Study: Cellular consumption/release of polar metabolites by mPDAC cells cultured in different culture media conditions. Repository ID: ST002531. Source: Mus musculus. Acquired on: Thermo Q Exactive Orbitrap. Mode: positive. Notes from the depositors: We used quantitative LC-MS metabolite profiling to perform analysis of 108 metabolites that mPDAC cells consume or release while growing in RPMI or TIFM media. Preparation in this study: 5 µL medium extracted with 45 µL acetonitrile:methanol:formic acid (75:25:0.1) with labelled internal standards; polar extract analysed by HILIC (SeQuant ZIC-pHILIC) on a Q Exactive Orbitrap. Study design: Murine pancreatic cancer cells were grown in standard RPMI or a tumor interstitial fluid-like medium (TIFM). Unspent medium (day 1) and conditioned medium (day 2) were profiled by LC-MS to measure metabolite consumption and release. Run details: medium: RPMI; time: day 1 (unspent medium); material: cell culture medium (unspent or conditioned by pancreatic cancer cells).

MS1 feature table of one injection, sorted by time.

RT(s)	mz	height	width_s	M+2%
330	214.181	9.1e4	41	-
330	397.112	9.0e4	12	-
330	341.069	8.1e4	13	-
330	215.095	7.7e4	13	-
330	190.050	7.0e4	32	-
330	485.011	6.4e4	6	-
330	287.221	6.3e4	16	-
330	98.952	6.1e4	16	-
330	144.157	6.1e4	34	-
330	99.431	5.7e4	16	-
330	102.128	5.5e4	23	-
330	386.327	5.5e4	29	-
330	74.852	5.3e4	14	-
330	202.054	5.3e4	8	-
330	138.016	4.8e4	11	-
331	208.139	9.0e4	16	-
331	213.160	8.3e4	42	-
331	204.107	7.2e4	17	-
331	411.561	6.5e4	30	-
331	271.438	5.7e4	6	-
331	74.229	5.7e4	10	-
331	121.251	5.1e4	24	-
331	137.108	5.0e4	7	-
333	159.568	1.9e5	8	-
333	100.112	1.6e5	89	-
333	247.141	9.0e4	10	-
333	648.462	6.6e4	20	-
333	120.076	6.4e4	19	-
333	85.226	6.4e4	28	-
333	74.238	6.3e4	18	-
333	215.103	5.7e4	11	-
334	173.117	8.6e4	24	-
334	184.118	6.6e4	13	-
334	263.135	6.4e4	14	-
334	505.244	6.0e4	10	-
335	165.076	3.3e5	17	-
335	187.058	1.6e5	16	-
335	205.119	7.4e4	14	-
335	122.097	5.5e4	24	-
335	115.618	5.2e4	16	-
